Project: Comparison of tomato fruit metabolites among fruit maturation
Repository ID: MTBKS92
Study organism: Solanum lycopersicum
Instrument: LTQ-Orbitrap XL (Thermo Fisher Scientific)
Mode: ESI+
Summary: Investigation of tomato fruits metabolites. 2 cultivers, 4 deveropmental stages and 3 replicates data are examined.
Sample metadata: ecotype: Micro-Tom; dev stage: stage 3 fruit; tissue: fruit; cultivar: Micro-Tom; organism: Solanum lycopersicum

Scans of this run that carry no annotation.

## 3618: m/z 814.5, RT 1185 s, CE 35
633.9 100; 574.1 16; 814.1 6; 754.1 4; 604.9 4; 635.1 2; 652.1 2; 557.1 1

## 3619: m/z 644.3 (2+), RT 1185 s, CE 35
814.0 100; 815.0 78; 456.4 20; 294.6 16; 813.3 11; 644.0 11; 472.0 10; 473.0 7; 554.1 7; 457.5 6

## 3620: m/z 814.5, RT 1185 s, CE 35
635.0 100; 634.1 27; 575.1 16; 755.2 7; 574.1 5; 606.0 3; 636.1 2; 653.1 2; 558.1 1; 797.0 1

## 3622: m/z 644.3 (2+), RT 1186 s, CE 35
813.9 100; 815.0 31; 456.5 13; 294.6 12; 472.0 11; 455.9 7; 412.0 6; 635.0 5; 324.6 5; 553.8 4

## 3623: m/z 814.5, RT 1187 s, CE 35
633.9 100; 574.1 15; 814.2 7; 754.1 6; 604.9 3; 635.0 2; 652.1 2; 557.1 1; 755.3 1

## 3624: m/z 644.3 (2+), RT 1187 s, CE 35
814.9 100; 814.0 80; 456.4 19; 294.7 17; 813.4 16; 472.0 10; 554.3 10; 643.9 9; 457.6 7; 324.7 6

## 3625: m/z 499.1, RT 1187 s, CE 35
498.8 100; 162.7 11; 318.8 10; 336.9 1

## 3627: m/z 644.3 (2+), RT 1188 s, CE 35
813.9 100; 456.3 20; 815.0 18; 294.6 13; 644.0 9; 813.2 9; 324.6 5; 472.1 5; 553.5 5; 626.3 4

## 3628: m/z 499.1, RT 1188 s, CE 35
498.8 100; 162.7 10; 318.8 9; 319.8 1; 336.8 1

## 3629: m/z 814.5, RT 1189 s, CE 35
634.0 100; 574.1 15; 754.2 12; 814.2 12; 605.0 4; 635.1 3; 755.2 3; 652.0 2; 796.0 2; 753.5 1

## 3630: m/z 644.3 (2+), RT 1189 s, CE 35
813.9 100; 814.9 54; 456.4 20; 294.7 12; 472.0 9; 554.2 8; 643.9 8; 412.0 5; 626.8 4; 324.7 4

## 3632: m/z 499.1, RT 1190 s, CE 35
498.8 100; 162.6 10; 318.8 9; 319.9 1; 336.8 1

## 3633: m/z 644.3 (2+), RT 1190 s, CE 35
814.0 100; 813.4 36; 456.3 23; 294.7 16; 471.9 7; 553.8 6; 812.0 5; 324.7 5; 634.8 5; 626.9 4

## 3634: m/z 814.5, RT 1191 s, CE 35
634.0 100; 754.2 26; 814.2 20; 574.1 16; 755.3 6; 753.3 5; 796.0 4; 652.1 4; 635.1 4; 604.9 3

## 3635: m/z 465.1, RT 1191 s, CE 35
302.7 100; 446.7 3

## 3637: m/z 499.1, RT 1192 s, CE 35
498.7 100; 162.7 10; 318.8 9; 336.9 1; 319.8 1

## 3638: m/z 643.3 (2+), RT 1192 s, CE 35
643.0 100; 812.2 36; 625.9 32; 813.3 17; 624.9 12; 590.1 8; 605.5 8; 635.3 7; 768.0 7; 457.7 6

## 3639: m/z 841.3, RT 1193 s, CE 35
808.9 100; 678.9 69; 683.8 32; 647.0 12; 822.9 8; 669.7 6; 790.9 6; 804.9 6; 625.9 5; 652.1 4

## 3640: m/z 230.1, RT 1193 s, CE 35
229.7 100; 212.8 1; 152.0 1; 209.2 1; 98.9 1; 202.9 1

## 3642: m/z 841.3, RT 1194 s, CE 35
808.9 100; 678.9 73; 683.8 33; 646.9 14; 823.0 7; 790.9 6; 669.9 5; 625.9 5; 805.0 5; 652.0 5

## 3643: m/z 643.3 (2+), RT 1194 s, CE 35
643.0 100; 813.2 98; 812.0 54; 626.0 29; 456.4 13; 634.3 13; 294.7 12; 590.1 11; 591.2 9; 610.9 8

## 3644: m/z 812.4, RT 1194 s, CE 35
752.1 100; 753.1 24; 632.0 6; 650.0 4; 572.1 3; 590.1 2; 803.1 2; 737.7 1; 633.0 1; 736.8 1

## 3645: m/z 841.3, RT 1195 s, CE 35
809.9 100; 679.9 49; 684.9 25; 679.0 14; 648.1 8; 684.0 8; 805.9 6; 647.4 6; 670.8 5; 792.0 5

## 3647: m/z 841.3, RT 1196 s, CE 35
809.0 100; 678.9 89; 683.8 37; 647.0 13; 669.8 8; 804.9 6; 822.9 6; 790.9 5; 651.9 5; 626.0 5

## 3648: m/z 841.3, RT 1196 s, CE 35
810.0 100; 679.9 62; 685.0 33; 679.1 18; 809.4 17; 647.9 12; 805.9 8; 670.9 7; 683.8 6; 823.9 6

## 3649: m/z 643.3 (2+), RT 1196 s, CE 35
643.0 100; 812.2 81; 813.1 65; 625.1 21; 612.1 20; 626.1 15; 456.2 14; 610.9 13; 487.5 12; 553.0 9

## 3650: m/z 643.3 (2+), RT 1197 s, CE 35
813.1 100; 812.0 50; 456.5 18; 294.6 13; 591.2 9; 590.2 7; 457.6 6; 611.7 6; 642.9 6; 486.9 5

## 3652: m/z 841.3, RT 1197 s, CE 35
809.0 100; 678.9 84; 683.9 36; 646.9 13; 669.8 7; 790.9 6; 805.0 6; 822.8 5; 652.0 5; 625.9 4

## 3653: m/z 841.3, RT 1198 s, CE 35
809.9 100; 679.9 54; 685.0 23; 679.1 16; 648.0 11; 684.1 10; 791.8 6; 805.8 5; 823.8 5; 670.9 4

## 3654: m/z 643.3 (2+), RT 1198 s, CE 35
643.0 100; 813.0 59; 812.1 39; 626.1 17; 612.1 16; 294.6 13; 553.0 9; 590.1 9; 611.1 9; 651.2 6

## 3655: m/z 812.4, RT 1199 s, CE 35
752.2 100; 753.2 19; 632.0 7; 803.3 6; 650.0 5; 572.0 3; 737.6 2; 590.2 2

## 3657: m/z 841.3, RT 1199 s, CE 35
808.9 100; 678.9 88; 683.8 35; 646.9 15; 669.7 7; 805.0 6; 652.0 5; 626.0 4; 822.8 4; 791.1 4

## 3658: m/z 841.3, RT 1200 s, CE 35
809.9 100; 679.9 52; 684.9 25; 679.0 13; 648.0 11; 683.9 7; 670.8 5; 823.8 5; 806.0 5; 792.0 4

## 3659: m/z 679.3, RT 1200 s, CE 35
646.9 100; 521.8 19; 642.9 9; 507.8 7; 660.9 7; 648.0 5; 628.9 5; 618.9 3; 464.0 3; 602.9 3

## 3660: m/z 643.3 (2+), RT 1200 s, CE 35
643.0 100; 626.1 23; 812.4 15; 624.9 14; 610.9 13; 612.0 6; 535.0 6; 480.4 3; 421.3 3; 378.0 2

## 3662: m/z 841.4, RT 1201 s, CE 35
808.9 100; 678.9 87; 683.9 36; 647.0 12; 669.9 8; 804.9 7; 822.9 5; 652.1 5; 626.0 5; 791.1 4

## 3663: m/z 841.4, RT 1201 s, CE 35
809.9 100; 679.9 54; 684.9 28; 679.1 19; 648.0 11; 684.0 8; 670.8 7; 806.0 6; 823.9 5; 791.9 4

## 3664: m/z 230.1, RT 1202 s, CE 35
212.9 100; 193.8 29; 220.9 12; 210.3 6

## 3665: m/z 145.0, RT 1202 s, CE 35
144.6 100

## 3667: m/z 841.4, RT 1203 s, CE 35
808.9 100; 678.9 84; 683.9 38; 647.0 13; 669.8 7; 805.0 7; 822.9 7; 651.9 5; 791.1 5; 626.1 4

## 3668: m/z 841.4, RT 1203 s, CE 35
810.0 100; 679.9 78; 684.9 34; 678.9 13; 648.1 12; 683.9 9; 823.9 7; 806.0 7; 832.3 6; 809.0 6

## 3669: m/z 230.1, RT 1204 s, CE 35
211.8 100; 181.8 16; 212.8 10; 193.8 9; 201.9 4; 152.0 4

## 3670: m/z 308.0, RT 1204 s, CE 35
307.6 100; 290.0 1; 272.1 1; 290.8 1; 262.9 1; 272.7 1; 261.9 1; 280.1 1; 280.8 1; 108.9 1

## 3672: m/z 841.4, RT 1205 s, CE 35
808.9 100; 678.8 97; 683.9 37; 646.9 13; 822.8 8; 804.9 7; 669.8 6; 791.0 5; 652.0 4; 625.9 4

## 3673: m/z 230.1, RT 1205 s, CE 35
211.8 100; 193.9 19; 181.9 10; 144.0 2

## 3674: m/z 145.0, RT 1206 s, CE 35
134.9 100

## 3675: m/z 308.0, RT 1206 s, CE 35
307.7 100

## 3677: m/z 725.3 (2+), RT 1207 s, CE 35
976.1 100; 977.1 48; 814.0 20; 294.7 18; 456.6 15; 725.1 13; 815.1 13; 455.9 10; 650.1 7; 324.8 6

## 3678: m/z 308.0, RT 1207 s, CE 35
307.7 100; 289.9 1; 181.9 1; 254.7 1; 260.8 1; 172.8 1; 279.8 1; 248.8 1; 299.0 1; 249.9 1

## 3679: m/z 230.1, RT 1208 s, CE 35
212.8 100; 151.8 5; 201.9 5; 188.9 4

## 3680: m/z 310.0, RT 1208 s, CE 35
309.6 100; 267.7 1; 268.8 1; 292.7 1; 264.8 1; 263.8 1; 301.1 1; 282.0 1; 308.0 1; 251.9 1

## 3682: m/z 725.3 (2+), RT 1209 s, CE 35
976.2 100; 977.2 35; 814.1 29; 456.4 22; 294.7 13; 815.0 7; 324.7 7; 634.8 4; 568.2 3; 650.5 2

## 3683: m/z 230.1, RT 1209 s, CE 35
229.7 100; 211.8 1

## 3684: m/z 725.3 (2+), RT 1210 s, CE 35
977.2 100; 976.2 82; 814.1 27; 815.2 25; 294.6 25; 456.6 23; 324.6 12; 634.9 10; 455.9 8; 457.6 7

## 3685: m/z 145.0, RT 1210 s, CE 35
144.7 100; 143.0 1; 132.0 1

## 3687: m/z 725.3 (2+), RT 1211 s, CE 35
976.2 100; 977.2 37; 814.1 29; 294.7 21; 456.6 16; 815.2 11; 324.5 8; 455.9 6; 649.8 4; 725.1 4

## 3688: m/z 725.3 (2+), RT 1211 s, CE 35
977.2 100; 976.1 95; 814.1 28; 294.6 27; 456.5 26; 815.2 25; 324.6 11; 457.5 8; 635.1 7; 634.2 5

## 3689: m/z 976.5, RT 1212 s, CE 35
916.2 100; 917.2 21; 976.1 16; 652.2 9; 574.2 7; 592.1 6; 634.1 5; 814.1 4; 754.2 3; 958.2 2

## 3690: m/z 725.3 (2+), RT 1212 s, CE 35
977.3 100; 976.1 33; 815.2 19; 490.6 19; 456.5 19; 294.7 15; 814.2 13; 635.1 8; 324.7 7; 978.3 6

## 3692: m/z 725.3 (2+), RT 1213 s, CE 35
976.1 100; 977.2 41; 814.2 22; 294.7 18; 456.6 12; 815.2 8; 456.0 6; 324.6 6; 634.5 5; 635.1 3
